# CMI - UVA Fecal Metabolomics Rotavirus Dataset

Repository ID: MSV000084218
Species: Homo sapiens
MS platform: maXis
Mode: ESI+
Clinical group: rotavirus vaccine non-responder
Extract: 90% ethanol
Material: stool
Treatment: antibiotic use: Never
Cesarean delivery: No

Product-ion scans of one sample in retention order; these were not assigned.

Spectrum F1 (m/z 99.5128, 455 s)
peak_mz	Rel. Int.
78.998	15
88.004	31
89.002	10
93.001	7
96.010	6
97.011	100
98.009	19

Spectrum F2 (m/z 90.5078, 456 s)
peak_mz	Rel. Int.
79.996	25
83.936	19
88.005	100
89.003	30

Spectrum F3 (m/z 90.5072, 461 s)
peak_mz	Rel. Int.
78.999	23
85.524	19
88.005	100

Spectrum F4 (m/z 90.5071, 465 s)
peak_mz	Rel. Int.
78.993	29
88.005	100

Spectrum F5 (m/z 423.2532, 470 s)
peak_mz	Rel. Int.
83.084	15
95.088	23
107.087	19
121.104	31
123.120	14
131.003	16
137.136	20
143.001	22
148.962	14
158.997	25
165.025	14
167.014	19
170.995	17
174.991	56
177.009	27
180.988	21
189.008	60
199.029	26
200.997	15
223.104	17
229.199	18
237.115	17
271.242	16
285.137	18
291.208	16
308.151	17
341.200	22
359.212	83
361.159	16
361.209	27
377.224	72
379.213	20
395.231	100
397.226	35
400.241	17
421.237	17

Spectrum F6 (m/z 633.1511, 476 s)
peak_mz	Rel. Int.
93.071	12
117.959	10
133.085	6
149.096	7
166.100	6
179.069	6
185.081	6
202.126	6
223.069	6
225.040	10
225.058	10
250.185	6
258.923	6
281.221	6
285.012	7
297.074	5
299.066	13
301.066	11
315.152	8
329.153	6
337.106	5
355.069	7
357.065	15
361.032	11
365.153	9
367.080	6
373.090	13
374.094	9
430.091	7
431.103	15
502.277	7
569.839	7
598.547	6
615.470	6
631.407	9
633.153	100

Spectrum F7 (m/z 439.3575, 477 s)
peak_mz	Rel. Int.
79.055	8
95.037	5
97.027	6
97.100	5
109.107	4
110.105	6
123.120	7
131.084	6
133.103	8
135.120	5
137.133	4
143.087	5
145.102	7
147.124	5
149.095	8
151.112	7
159.107	6
161.137	5
167.999	6
173.130	5
175.114	5
175.148	6
178.176	6
196.993	7
217.196	6
225.045	5
241.036	5
257.220	5
273.251	5
301.222	11
328.079	5
329.768	5
343.271	5
395.226	4
437.345	9
439.356	100

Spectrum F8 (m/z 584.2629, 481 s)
peak_mz	Rel. Int.
89.058	4
125.095	5
136.078	3
153.098	4
164.063	5
183.093	7
196.104	6
197.106	5
199.096	4
206.008	3
211.101	6
212.130	10
225.105	15
226.112	10
233.081	3
234.028	5
239.122	7
241.132	7
243.213	4
255.151	5
255.217	4
256.189	5
257.132	3
263.120	3
267.109	4
269.099	3
271.107	5
283.116	10
286.134	26
287.136	5
299.057	3
299.141	100
300.146	15
435.431	4
582.389	4
584.266	20

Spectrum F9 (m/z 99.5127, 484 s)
peak_mz	Rel. Int.
76.935	8
78.998	9
81.069	10
83.995	7
87.891	6
88.005	73
89.003	27
89.051	11
97.010	100
98.006	29

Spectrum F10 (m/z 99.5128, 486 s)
peak_mz	Rel. Int.
83.930	13
88.006	46
89.005	8
93.004	11
93.947	8
97.009	100
98.008	9

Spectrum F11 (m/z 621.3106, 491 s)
peak_mz	Rel. Int.
115.078	17
123.017	11
145.017	9
147.020	27
147.115	18
196.051	10
205.042	12
215.140	10
223.055	44
225.932	16
227.053	22
227.928	11
229.179	10
241.066	33
242.061	12
243.180	12
245.939	11
247.933	23
250.919	16
271.203	23
272.944	12
278.802	9
279.118	19
330.086	10
335.177	41
338.264	9
343.140	11
353.187	15
371.222	10
475.982	11
509.190	100
510.191	36
565.250	73
566.244	24
619.407	21
621.308	50

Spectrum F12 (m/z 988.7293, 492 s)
peak_mz	Rel. Int.
83.087	5
109.105	4
113.063	4
135.110	4
195.104	4
204.127	4
252.269	19
262.253	11
264.270	100
265.272	12
266.272	8
282.282	11
283.278	7
309.275	4
365.137	4
452.017	5
510.275	4
517.284	4
530.371	4
531.358	5
628.603	10
629.596	11
646.610	56
647.628	20
648.622	6
648.661	6
649.611	4
670.641	7
674.167	4
830.504	5
969.676	4
970.718	20
971.721	15
982.352	4
984.716	11
985.683	9

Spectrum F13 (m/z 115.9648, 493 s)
peak_mz	Rel. Int.
92.949	23
115.965	100

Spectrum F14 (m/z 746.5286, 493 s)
peak_mz	Rel. Int.
81.031	21
87.045	35
97.069	17
99.078	22
117.093	100
175.134	58
197.117	16
208.127	20
215.142	28
233.176	29
243.088	17
309.318	16
331.211	46
371.239	25
380.243	15
384.753	16
385.197	15
390.253	21
445.287	18
447.290	74
449.296	16
505.337	44
506.368	21
563.378	75
603.416	21
619.409	20
621.428	40
623.434	16
679.454	28
680.458	19
706.445	18
737.498	20
742.436	16
743.451	15
743.560	22
744.836	92

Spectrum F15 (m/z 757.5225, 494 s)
peak_mz	Rel. Int.
81.073	2
87.044	2
101.097	4
108.088	4
117.092	4
127.967	2
135.105	3
157.103	5
162.074	3
169.082	2
177.121	2
184.075	5
186.125	2
189.080	3
214.986	2
256.041	3
262.012	2
275.002	3
285.004	2
304.017	3
313.882	3
323.153	2
331.242	3
344.231	3
381.225	2
389.230	2
417.201	2
445.286	3
448.294	2
467.775	3
496.838	2
505.327	4
560.538	3
576.498	2
679.472	4
757.519	100

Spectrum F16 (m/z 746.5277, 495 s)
peak_mz	Rel. Int.
81.031	50
87.043	23
99.083	30
101.099	22
115.077	28
117.091	83
157.106	51
175.136	80
176.136	14
186.126	100
204.154	11
215.146	32
233.175	42
244.165	12
313.193	13
331.204	13
360.026	11
389.251	34
391.259	13
409.267	12
429.281	22
447.299	71
503.315	16
504.347	11
505.336	46
506.338	13
507.337	13
561.360	21
563.374	46
564.374	21
621.425	40
622.421	12
679.462	43
680.463	16
737.497	38
744.843	65

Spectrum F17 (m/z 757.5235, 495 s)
peak_mz	Rel. Int.
81.031	2
116.083	2
181.085	2
184.073	3
186.125	4
209.043	2
210.132	2
232.998	2
233.178	2
244.161	2
259.104	2
331.218	6
335.230	2
337.121	2
371.232	2
389.255	4
445.225	2
467.293	2
489.221	3
506.339	2
541.884	2
562.231	2
563.372	4
564.386	3
615.688	2
620.398	2
621.431	2
661.414	2
706.473	2
725.524	2
728.499	2
738.496	3
754.547	2
755.476	2
755.624	2
757.520	100

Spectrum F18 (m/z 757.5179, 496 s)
peak_mz	Rel. Int.
81.032	1
95.046	2
95.087	2
104.061	2
117.093	2
121.100	2
139.076	3
154.999	2
179.073	2
184.074	4
209.074	2
224.000	2
267.197	1
273.189	2
295.226	2
311.216	2
313.196	2
322.067	2
323.146	2
329.196	2
389.247	4
420.985	2
447.286	3
493.344	2
503.111	2
505.333	2
506.335	2
545.374	2
563.386	3
589.415	2
621.420	2
678.464	2
698.876	2
741.394	2
750.474	2
757.518	100

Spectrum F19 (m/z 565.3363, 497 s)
peak_mz	Rel. Int.
96.091	10
105.960	9
109.103	8
121.104	9
123.044	8
140.986	10
155.032	8
155.989	10
160.974	9
196.865	8
209.071	9
209.163	11
214.087	8
217.014	8
229.039	8
231.102	9
249.186	8
281.294	12
282.281	78
283.283	20
299.303	17
301.866	10
309.325	23
310.266	9
310.310	100
311.318	11
314.208	11
327.341	26
336.905	8
396.761	13
433.747	9
445.841	9
460.433	9
475.239	9
563.364	8
565.332	61

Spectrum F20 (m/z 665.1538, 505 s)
peak_mz	Rel. Int.
84.087	11
87.043	60
99.082	16
101.093	18
108.087	79
115.051	11
115.075	42
117.091	100
118.089	10
119.044	9
133.089	10
137.106	25
157.122	27
158.028	10
166.131	30
175.133	82
195.150	21
215.165	10
217.083	11
229.905	12
234.179	17
242.832	11
266.996	10
291.219	21
300.067	9
324.988	10
355.075	15
359.025	18
360.155	10
365.137	15
368.275	13
369.353	13
419.176	11
661.552	12
662.456	11
663.472	11

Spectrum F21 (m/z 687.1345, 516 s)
peak_mz	Rel. Int.
81.029	8
87.045	7
95.087	11
117.092	9
133.077	4
133.102	6
149.096	4
173.079	4
175.072	4
176.136	5
181.092	4
181.109	4
195.152	4
213.111	5
232.112	4
263.124	4
280.266	11
290.155	6
308.125	4
321.702	4
347.134	4
408.273	7
416.222	4
428.385	5
438.300	5
496.821	5
539.265	5
563.407	4
619.402	3
621.426	4
666.602	7
667.502	5
684.644	4
685.623	3
687.139	100

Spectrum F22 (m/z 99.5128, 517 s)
peak_mz	Rel. Int.
79.001	19
83.998	6
88.004	92
89.000	16
96.943	3
97.010	100
97.953	10
98.008	52

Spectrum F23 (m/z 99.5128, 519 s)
peak_mz	Rel. Int.
78.999	12
79.997	19
82.935	10
83.998	11
87.867	14
88.003	53
89.010	18
97.009	100
98.009	17

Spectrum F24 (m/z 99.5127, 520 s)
peak_mz	Rel. Int.
78.997	11
88.004	55
92.950	11
93.001	13
97.011	100
98.008	23

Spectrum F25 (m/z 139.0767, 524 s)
peak_mz	Rel. Int.
79.052	4
86.059	6
98.059	5
98.962	6
116.973	11
137.150	2
139.078	100

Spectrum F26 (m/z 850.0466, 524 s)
peak_mz	Rel. Int.
83.088	4
90.978	4
155.002	5
177.122	4
216.949	5
227.927	12
228.906	4
244.920	7
245.939	11
246.920	5
247.837	4
247.940	4
262.254	5
263.262	5
280.260	5
281.271	6
299.282	6
360.152	3
431.954	4
543.969	5
552.010	4
579.732	4
635.969	8
655.980	4
665.626	6
666.638	7
675.983	11
683.651	16
684.644	17
685.654	4
718.948	3
807.888	5
808.004	100
808.986	12
810.004	4
846.087	5

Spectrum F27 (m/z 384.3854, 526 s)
peak_mz	Rel. Int.
83.088	88
85.105	100
95.086	73
97.067	48
100.080	52
109.064	57
110.099	57
111.115	36
122.035	34
125.103	45
133.102	37
137.056	37
137.101	71
142.124	34
147.117	40
168.891	61
180.113	46
183.180	40
192.982	35
203.132	43
209.190	36
229.095	59
263.085	36
268.277	40
276.787	41
279.125	42
285.034	39
295.801	36
313.815	37
340.805	39
343.807	35
352.837	35
359.222	37
366.365	57
367.364	38
379.827	69

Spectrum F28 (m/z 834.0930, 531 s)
peak_mz	Rel. Int.
81.031	54
81.069	23
87.044	49
99.081	69
101.096	24
115.075	34
117.093	64
157.107	41
157.119	35
159.139	26
175.134	86
186.127	100
206.141	18
215.145	63
233.176	44
235.160	28
244.169	18
273.187	30
291.221	22
313.198	24
331.215	28
389.252	82
390.256	26
447.294	95
448.294	27
505.337	83
506.342	30
563.380	73
621.423	55
622.425	22
677.455	26
679.467	64
680.466	46
737.499	52
738.510	33
795.549	45

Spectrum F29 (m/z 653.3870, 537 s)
peak_mz	Rel. Int.
81.031	4
86.108	5
95.086	4
160.118	4
175.135	6
184.073	5
184.985	7
186.000	4
190.902	4
195.117	4
201.162	5
201.866	4
209.082	5
228.106	4
271.083	7
291.212	4
298.253	4
299.311	5
331.138	5
337.107	52
338.109	19
353.102	5
365.012	4
393.227	4
401.228	6
403.196	4
411.378	12
419.186	5
420.184	4
489.973	5
496.343	4
526.489	4
527.201	4
650.469	4
650.671	7
653.390	100

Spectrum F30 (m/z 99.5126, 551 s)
peak_mz	Rel. Int.
80.942	8
83.935	7
83.999	10
88.006	35
97.011	100
97.976	13
98.011	19

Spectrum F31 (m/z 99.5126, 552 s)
peak_mz	Rel. Int.
88.006	46
97.010	100
98.008	13

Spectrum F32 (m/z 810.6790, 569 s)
peak_mz	Rel. Int.
85.100	3
91.056	3
101.063	3
117.090	3
121.093	3
161.132	3
163.111	3
175.139	3
195.145	3
250.252	4
252.270	10
253.279	5
264.153	3
264.272	100
265.273	19
266.282	5
266.995	3
275.823	3
279.239	3
282.280	9
299.054	3
317.210	3
317.984	3
355.076	3
359.027	6
523.407	3
551.322	3
563.372	3
576.348	3
612.611	11
613.637	4
614.626	3
630.616	30
631.622	7
792.677	29
793.679	11

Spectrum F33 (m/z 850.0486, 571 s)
peak_mz	Rel. Int.
87.046	3
157.110	2
165.944	2
167.940	3
175.139	4
212.919	3
216.956	5
225.935	6
227.929	11
228.910	15
236.960	5
243.937	3
245.936	10
246.920	3
247.247	3
248.918	4
250.912	3
258.962	3
266.929	3
280.053	2
299.058	3
299.926	4
348.975	4
431.942	3
462.007	3
471.979	2
543.961	2
563.964	6
595.424	3
675.986	11
676.992	4
695.983	3
807.937	8
808.000	100
809.004	17
850.040	9

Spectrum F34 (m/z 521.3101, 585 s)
peak_mz	Rel. Int.
92.061	3
97.105	3
98.985	3
101.058	3
111.046	7
121.100	3
127.037	3
133.062	3
162.949	3
163.077	4
180.978	4
194.975	4
213.113	3
220.875	3
223.062	8
225.049	9
236.028	4
239.094	3
240.094	6
246.033	5
262.050	4
275.134	3
281.055	7
299.061	25
300.063	4
317.076	4
318.061	4
344.990	5
369.185	4
409.170	5
443.319	3
475.306	3
477.420	4
519.348	5
519.421	3
521.311	100

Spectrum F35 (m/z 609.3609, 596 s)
peak_mz	Rel. Int.
95.086	3
97.066	3
105.069	4
115.075	3
115.962	3
124.045	3
133.106	4
135.117	3
153.161	3
157.099	3
158.980	3
164.940	3
167.145	3
179.099	3
184.115	3
200.108	4
200.896	3
217.033	3
227.088	4
266.287	3
267.118	3
268.293	5
288.932	3
296.151	3
301.796	3
324.290	5
337.097	3
346.286	3
359.176	3
360.151	3
481.230	3
538.259	3
606.446	3
607.304	3
607.475	8
609.362	100

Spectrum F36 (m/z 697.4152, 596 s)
peak_mz	Rel. Int.
81.071	4
101.071	4
105.035	4
108.083	4
133.100	4
135.116	3
143.087	4
147.122	3
161.979	5
179.072	5
183.063	4
190.902	5
191.869	3
193.021	4
228.106	4
275.132	4
293.208	4
309.278	6
309.926	4
321.123	4
393.218	3
429.033	4
439.305	4
455.652	3
571.323	5
582.879	4
585.644	4
625.317	4
641.600	4
693.626	7
694.466	5
694.589	4
695.361	4
695.467	4
695.580	6
697.411	100

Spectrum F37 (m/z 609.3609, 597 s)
peak_mz	Rel. Int.
107.084	3
115.966	2
133.101	3
137.056	3
141.061	4
167.030	2
188.034	3
191.023	2
199.004	3
199.059	2
227.095	2
227.130	3
227.874	3
247.241	2
249.101	3
275.267	3
278.225	4
295.144	3
297.168	3
305.018	3
313.152	3
315.143	3
331.263	3
337.097	3
339.166	2
391.233	3
424.326	3
431.420	2
435.308	3
442.997	3
443.239	4
447.023	3
562.029	2
563.354	3
571.798	3
609.362	100

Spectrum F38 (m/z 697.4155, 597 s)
peak_mz	Rel. Int.
95.049	5
99.042	3
117.097	3
141.092	3
157.060	4
161.079	4
165.090	5
189.097	3
199.152	4
205.114	3
211.098	3
243.120	3
249.144	4
259.242	4
261.109	4
282.319	3
309.124	4
325.131	3
337.087	4
347.342	3
361.235	5
361.282	4
385.188	3
387.199	3
403.327	3
467.221	4
622.448	4
625.325	4
636.602	3
676.505	4
683.314	3
694.479	5
695.223	4
695.473	3
695.571	5
697.411	100
